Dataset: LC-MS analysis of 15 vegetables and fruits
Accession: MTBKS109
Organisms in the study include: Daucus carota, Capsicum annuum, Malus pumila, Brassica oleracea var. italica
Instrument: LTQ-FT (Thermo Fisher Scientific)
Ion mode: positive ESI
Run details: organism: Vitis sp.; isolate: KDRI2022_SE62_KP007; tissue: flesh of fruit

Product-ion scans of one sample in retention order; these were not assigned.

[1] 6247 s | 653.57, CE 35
- 186.98 95
- 200.92 252
- 205.08 106
- 215.05 127
- 219.05 166
- 229.07 194
- 232.79 83
- 243.22 96
- 333.19 124
- 334.29 120
- 351.33 112
- 355.27 203
- 370.29 119
- 383.30 999
- 384.34 275
- 389.24 238
- 401.09 292
- 555.18 100
- 559.51 87
- 573.27 104
- 587.37 147
- 591.40 142
- 604.72 90
- 605.52 191
- 623.52 92
- 624.44 82
- 635.77 231
- 636.66 192

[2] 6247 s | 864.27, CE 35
- 250.94 231
- 267.02 521
- 267.89 175
- 281.11 661
- 326.96 167
- 340.97 410
- 342.07 286
- 344.80 238
- 355.07 999
- 356.15 400
- 370.88 347
- 371.98 124
- 389.40 122
- 429.03 227
- 444.91 191
- 445.75 146
- 502.90 128
- 503.98 111
- 701.52 128
- 783.73 184
- 797.54 265
- 801.35 113
- 804.49 159
- 815.69 672
- 819.75 112
- 833.71 136
- 846.69 394
- 847.62 149

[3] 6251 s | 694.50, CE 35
- 607.36 64
- 663.30 999

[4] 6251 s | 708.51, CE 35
- 607.34 133
- 663.35 999

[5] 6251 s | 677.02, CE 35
- 209.02 157
- 253.06 156
- 284.10 169
- 343.22 125
- 397.21 179
- 405.37 117
- 415.00 119
- 417.40 237
- 455.21 145
- 513.07 181
- 518.13 169
- 547.53 172
- 575.74 150
- 589.53 194
- 602.31 145
- 603.55 151
- 606.49 133
- 608.64 119
- 616.42 263
- 617.45 448
- 618.57 462
- 619.36 198
- 626.82 355
- 631.59 136
- 633.84 197
- 641.00 180
- 658.50 999
- 659.68 539

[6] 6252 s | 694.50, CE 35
- 607.34 51
- 663.38 999
- 664.38 665

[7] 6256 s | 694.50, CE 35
- 607.35 64
- 663.35 999

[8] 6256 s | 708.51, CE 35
- 607.37 134
- 663.42 999

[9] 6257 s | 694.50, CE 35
- 607.30 65
- 663.39 999
- 664.37 420

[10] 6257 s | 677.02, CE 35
- 205.26 158
- 239.00 155
- 263.17 159
- 349.30 149
- 391.40 159
- 429.25 197
- 431.20 165
- 435.14 168
- 441.42 140
- 463.35 179
- 464.59 149
- 509.51 153
- 518.82 246
- 545.48 148
- 583.27 156
- 587.04 143
- 589.51 217
- 591.21 166
- 608.75 206
- 613.58 197
- 616.64 322
- 618.07 322
- 619.43 316
- 626.80 163
- 645.30 154
- 646.15 210
- 658.52 999
- 659.65 408

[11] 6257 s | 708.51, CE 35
- 607.38 121
- 608.39 69
- 663.37 999
- 664.39 545

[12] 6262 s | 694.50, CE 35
- 607.35 58
- 663.34 999
- 664.38 336

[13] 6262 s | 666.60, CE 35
- 255.01 128
- 290.22 110
- 339.28 110
- 395.28 109
- 403.48 107
- 479.52 212
- 493.51 134
- 535.03 117
- 554.33 433
- 563.63 105
- 567.10 111
- 578.63 153
- 581.59 140
- 585.58 234
- 592.44 124
- 599.26 342
- 603.49 124
- 608.63 209
- 610.19 999
- 617.35 976
- 621.17 191
- 632.54 172
- 634.63 385
- 635.48 546
- 636.74 145
- 647.36 105
- 648.59 446
- 649.60 134

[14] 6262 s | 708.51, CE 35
- 607.31 113
- 608.42 69
- 663.36 999
- 664.38 473

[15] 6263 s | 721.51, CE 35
- 334.29 136
- 371.41 175
- 414.72 236
- 459.40 141
- 478.73 182
- 517.34 212
- 551.48 186
- 573.32 150
- 589.27 139
- 591.50 279
- 605.29 154
- 617.54 140
- 633.59 155
- 646.84 131
- 647.55 220
- 660.55 236
- 661.49 182
- 662.56 267
- 671.83 187
- 672.70 236
- 675.13 127
- 676.63 140
- 687.76 151
- 689.43 999
- 690.75 205
- 702.70 370
- 703.69 490
- 721.57 356

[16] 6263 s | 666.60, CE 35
- 197.07 280
- 270.72 261
- 335.18 272
- 389.26 391
- 407.07 260
- 411.53 398
- 455.47 273
- 461.31 442
- 477.34 529
- 479.41 426
- 481.22 322
- 497.33 367
- 549.31 308
- 567.51 659
- 576.51 277
- 579.60 261
- 589.37 287
- 590.53 254
- 591.31 412
- 600.54 595
- 604.14 343
- 607.47 259
- 609.59 258
- 617.43 890
- 618.30 388
- 635.49 348
- 636.60 274
- 649.41 999

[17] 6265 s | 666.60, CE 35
- 254.81 97
- 263.18 84
- 291.67 83
- 295.14 87
- 325.57 100
- 334.88 125
- 343.01 93
- 377.89 103
- 407.35 259
- 553.64 129
- 554.30 286
- 558.39 136
- 575.56 159
- 577.28 84
- 585.56 118
- 589.19 88
- 599.38 293
- 601.56 92
- 603.34 433
- 609.50 163
- 610.50 762
- 617.38 999
- 620.51 138
- 621.47 118
- 632.39 93
- 634.42 525
- 635.44 619
- 648.47 493

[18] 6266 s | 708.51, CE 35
- 607.33 102
- 608.43 74
- 663.40 999
- 664.38 517

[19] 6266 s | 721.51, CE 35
- 281.10 141
- 385.17 260
- 390.86 141
- 403.49 208
- 405.58 256
- 463.32 214
- 475.28 185
- 489.38 309
- 529.84 180
- 575.25 212
- 590.91 188
- 591.55 295
- 617.55 226
- 620.26 188
- 632.39 142
- 633.47 510
- 647.47 234
- 649.46 151
- 657.49 186
- 660.79 262
- 661.56 239
- 662.87 153
- 663.64 334
- 671.44 283
- 689.47 203
- 702.67 999
- 703.57 417
- 721.79 292

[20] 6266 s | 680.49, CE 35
- 239.27 186
- 343.29 143
- 437.04 131
- 447.59 193
- 536.00 143
- 563.54 351
- 564.41 180
- 571.36 141
- 585.46 254
- 589.93 147
- 593.41 214
- 595.63 148
- 603.31 202
- 605.20 149
- 607.86 195
- 613.38 245
- 617.44 292
- 620.22 193
- 631.04 744
- 631.68 363
- 633.89 229
- 634.55 244
- 646.62 151
- 648.47 658
- 649.39 999
- 661.73 175
- 662.68 308
- 663.50 133

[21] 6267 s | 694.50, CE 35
- 608.41 45
- 609.34 60
- 647.41 32
- 664.37 999
- 665.37 894

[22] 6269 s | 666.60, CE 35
- 209.17 122
- 295.37 124
- 352.43 91
- 375.68 126
- 401.17 107
- 443.25 171
- 532.93 102
- 546.70 159
- 553.21 116
- 554.45 90
- 578.73 95
- 581.20 146
- 591.83 154
- 592.57 120
- 599.43 570
- 603.35 514
- 606.39 123
- 608.32 185
- 609.85 512
- 610.54 542
- 617.41 999
- 620.79 181
- 630.56 97
- 634.58 205
- 635.45 297
- 648.07 86
- 648.73 451
- 649.53 205

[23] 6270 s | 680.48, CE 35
- 348.32 114
- 365.01 176
- 443.37 127
- 448.44 120
- 491.97 115
- 506.20 223
- 522.06 104
- 571.25 115
- 592.54 109
- 595.51 117
- 599.45 117
- 602.79 162
- 606.40 202
- 613.17 419
- 613.88 157
- 617.38 218
- 620.36 130
- 621.71 177
- 624.41 218
- 630.91 564
- 631.61 268
- 633.76 157
- 634.49 138
- 648.86 432
- 649.51 659
- 661.61 822
- 662.43 999
- 663.30 211

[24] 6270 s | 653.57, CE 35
- 201.04 135
- 208.91 136
- 232.99 258
- 327.28 140
- 331.30 147
- 341.35 211
- 345.30 129
- 355.48 204
- 369.27 144
- 371.31 148
- 383.38 999
- 389.27 193
- 401.32 448
- 405.87 134
- 425.29 131
- 433.46 134
- 523.53 176
- 549.12 214
- 579.53 163
- 586.47 174
- 593.39 206
- 603.89 692
- 604.64 222
- 619.55 173
- 621.22 181
- 622.25 292
- 635.61 827
- 636.45 232

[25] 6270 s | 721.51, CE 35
- 250.23 282
- 385.27 306
- 407.43 254
- 499.60 300
- 519.65 255
- 527.32 280
- 533.49 261
- 547.66 287
- 561.48 282
- 563.43 421
- 573.46 271
- 591.32 435
- 616.77 307
- 631.50 467
- 633.63 478
- 647.18 321
- 653.53 358
- 659.66 346
- 660.46 543
- 661.64 718
- 662.54 279
- 671.60 789
- 675.54 312
- 676.17 261
- 689.34 891
- 702.47 536
- 703.38 999
- 721.73 407

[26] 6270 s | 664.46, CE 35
- 495.31 43
- 496.24 39
- 551.30 362
- 552.38 333
- 607.33 651
- 608.31 999
- 645.65 34

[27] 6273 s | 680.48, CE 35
- 255.22 121
- 348.72 109
- 349.45 132
- 447.54 167
- 510.89 126
- 515.46 120
- 550.46 156
- 561.51 126
- 573.47 155
- 592.37 148
- 595.42 112
- 599.62 343
- 604.52 226
- 606.24 111
- 613.35 272
- 617.69 215
- 620.62 174
- 623.26 117
- 624.19 111
- 631.20 999
- 634.92 323
- 635.59 151
- 636.44 126
- 648.70 475
- 649.57 486
- 661.57 173
- 662.48 486
- 663.49 236

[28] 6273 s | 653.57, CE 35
- 200.95 180
- 215.10 180
- 289.24 128
- 323.02 152
- 333.20 108
- 355.26 137
- 357.36 125
- 369.19 177
- 377.15 127
- 383.28 999
- 389.30 204
- 401.15 285
- 403.33 122
- 467.62 111
- 481.22 105
- 493.33 120
- 495.40 111
- 535.14 107
- 537.65 105
- 549.29 113
- 565.45 183
- 579.44 227
- 586.51 160
- 593.35 142
- 595.03 148
- 604.36 220
- 607.58 105
- 635.25 534

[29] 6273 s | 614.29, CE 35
- 243.54 216
- 307.34 659
- 309.31 225
- 388.43 215
- 391.00 245
- 405.41 260
- 441.29 351
- 465.13 260
- 476.75 223
- 525.59 272
- 528.47 289
- 533.51 200
- 537.12 339
- 546.38 681
- 547.22 999
- 550.71 260
- 553.59 205
- 555.23 723
- 556.34 225
- 564.39 711
- 565.22 340
- 567.51 379
- 568.83 257
- 582.14 494
- 583.25 436
- 595.47 410
- 596.38 882
- 597.45 455

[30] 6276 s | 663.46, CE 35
- 495.25 71
- 551.36 459
- 607.30 999

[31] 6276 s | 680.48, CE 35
- 237.09 132
- 267.31 154
- 309.28 184
- 332.20 125
- 377.55 125
- 405.42 141
- 422.99 160
- 433.12 128
- 434.52 155
- 447.41 205
- 462.44 145
- 534.39 135
- 548.68 142
- 577.44 119
- 594.50 160
- 599.45 142
- 605.33 141
- 613.05 155
- 613.79 363
- 617.50 123
- 620.39 203
- 630.46 204
- 631.31 999
- 645.31 273
- 648.84 143
- 649.48 851
- 661.34 366
- 662.31 612

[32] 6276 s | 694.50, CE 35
- 608.18 78
- 609.38 33
- 663.86 153
- 664.47 999
- 665.47 723

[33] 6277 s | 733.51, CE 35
- 283.40 204
- 323.23 207
- 325.23 221
- 350.40 355
- 407.27 215
- 419.27 189
- 477.31 272
- 501.32 320
- 515.54 325
- 541.80 323
- 545.48 234
- 589.49 233
- 603.44 209
- 613.43 238
- 617.52 215
- 631.86 198
- 659.58 295
- 663.80 250
- 666.71 265
- 672.56 244
- 673.66 999
- 674.66 225
- 675.51 323
- 688.68 228
- 689.71 365
- 703.59 217
- 714.51 417
- 715.47 704

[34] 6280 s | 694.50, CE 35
- 607.32 63
- 663.37 999

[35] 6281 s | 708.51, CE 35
- 607.41 128
- 663.36 999

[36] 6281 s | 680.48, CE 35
- 221.15 140
- 309.21 139
- 327.11 141
- 333.39 147
- 377.38 165
- 437.37 138
- 441.26 133
- 445.57 128
- 451.19 156
- 491.51 237
- 533.37 185
- 551.07 333
- 591.40 196
- 595.16 156
- 603.24 140
- 605.67 169
- 613.40 493
- 620.56 142
- 621.64 309
- 623.50 166
- 631.43 999
- 632.49 520
- 635.41 116
- 646.96 133
- 649.38 307
- 650.34 161
- 662.58 508
- 663.58 537

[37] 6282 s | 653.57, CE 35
- 200.99 315
- 341.12 229
- 359.28 221
- 369.45 362
- 371.29 209
- 373.78 260
- 383.26 892
- 389.50 341
- 407.21 379
- 422.21 192
- 465.19 223
- 477.50 198
- 521.52 198
- 561.34 189
- 565.34 262
- 575.44 355
- 579.44 227
- 586.54 213
- 590.66 225
- 593.52 234
- 595.43 339
- 603.84 326
- 604.65 307
- 607.78 312
- 621.45 265
- 634.85 337
- 635.50 999
- 636.68 246

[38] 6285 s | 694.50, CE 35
- 607.37 66
- 663.35 999

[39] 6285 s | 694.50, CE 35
- 607.33 58
- 663.36 999
- 664.38 322

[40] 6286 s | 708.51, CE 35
- 607.38 155
- 663.34 999

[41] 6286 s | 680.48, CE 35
- 252.16 173
- 255.06 220
- 267.28 307
- 269.15 194
- 325.44 236
- 336.99 163
- 403.35 240
- 424.33 260
- 449.51 255
- 466.22 158
- 490.70 310
- 491.36 517
- 533.36 220
- 535.23 337
- 558.32 154
- 561.06 270
- 569.35 424
- 579.35 253
- 607.41 410
- 613.13 172
- 621.47 611
- 631.58 839
- 635.44 165
- 649.45 999
- 650.49 211
- 662.55 418
- 663.42 527
- 664.62 359

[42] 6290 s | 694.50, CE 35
- 607.41 66
- 663.35 999

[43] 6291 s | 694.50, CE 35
- 607.34 51
- 608.43 36
- 663.40 999
- 664.36 515

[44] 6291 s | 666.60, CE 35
- 311.41 101
- 312.21 70
- 350.36 65
- 362.75 82
- 369.21 64
- 393.36 68
- 411.40 75
- 448.58 65
- 453.81 104
- 467.38 72
- 535.33 194
- 554.42 245
- 562.21 95
- 580.91 80
- 592.46 101
- 599.41 155
- 603.63 106
- 606.38 109
- 609.36 274
- 610.47 999
- 617.44 619
- 620.58 120
- 630.81 72
- 634.37 173
- 635.29 353
- 648.29 701
- 649.00 271
- 649.63 131

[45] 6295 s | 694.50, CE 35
- 607.30 64
- 608.34 32
- 663.39 999
- 664.40 625

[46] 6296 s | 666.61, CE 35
- 279.06 180
- 311.20 137
- 359.51 140
- 459.40 141
- 474.60 187
- 492.17 164
- 550.69 136
- 553.30 372
- 554.55 178
- 559.04 157
- 576.30 151
- 579.34 173
- 585.49 254
- 592.21 316
- 599.06 506
- 602.82 285
- 608.94 305
- 610.41 857
- 613.40 158
- 616.86 231
- 617.67 999
- 620.42 180
- 631.18 299
- 634.46 762
- 635.36 427
- 648.59 872
- 649.54 374
- 666.68 180

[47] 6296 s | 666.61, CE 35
- 211.07 102
- 235.19 191
- 299.11 162
- 301.61 114
- 311.20 189
- 327.16 147
- 336.39 189
- 403.09 98
- 405.53 152
- 409.80 227
- 421.50 127
- 435.24 182
- 436.74 98
- 461.28 202
- 507.65 101
- 535.35 149
- 549.51 98
- 593.49 259
- 599.48 186
- 603.37 120
- 605.20 182
- 607.40 476
- 611.03 245
- 618.42 382
- 633.44 129
- 636.50 432
- 648.97 400
- 649.66 999

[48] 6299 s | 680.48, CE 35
- 241.21 130
- 431.27 112
- 465.59 107
- 477.62 110
- 563.59 125
- 575.66 138
- 579.43 108
- 589.35 104
- 591.93 119
- 592.56 132
- 599.45 106
- 605.55 166
- 613.26 254
- 617.66 271
- 619.69 105
- 621.35 107
- 623.21 161
- 630.55 281
- 631.61 457
- 634.66 156
- 637.61 114
- 644.47 188
- 648.37 236
- 649.49 339
- 661.08 180
- 661.86 662
- 662.62 999
- 663.49 176

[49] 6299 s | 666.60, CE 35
- 233.19 117
- 405.38 102
- 407.37 96
- 417.76 117
- 431.49 179
- 445.44 117
- 476.21 141
- 478.41 129
- 483.39 119
- 489.39 91
- 546.74 121
- 551.49 139
- 552.58 122
- 553.49 272
- 554.46 182
- 589.33 94
- 591.97 183
- 599.61 214
- 603.64 190
- 609.32 193
- 610.32 999
- 617.19 568
- 620.62 136
- 634.27 158
- 635.40 446
- 648.23 320
- 649.03 148
- 649.69 377

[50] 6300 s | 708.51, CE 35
- 607.32 166
- 659.31 42
- 662.77 87
- 663.46 999

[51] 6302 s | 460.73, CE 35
- 193.10 999
- 206.70 137
- 292.23 393
- 328.95 292
- 365.88 440
- 369.10 98
- 386.14 67
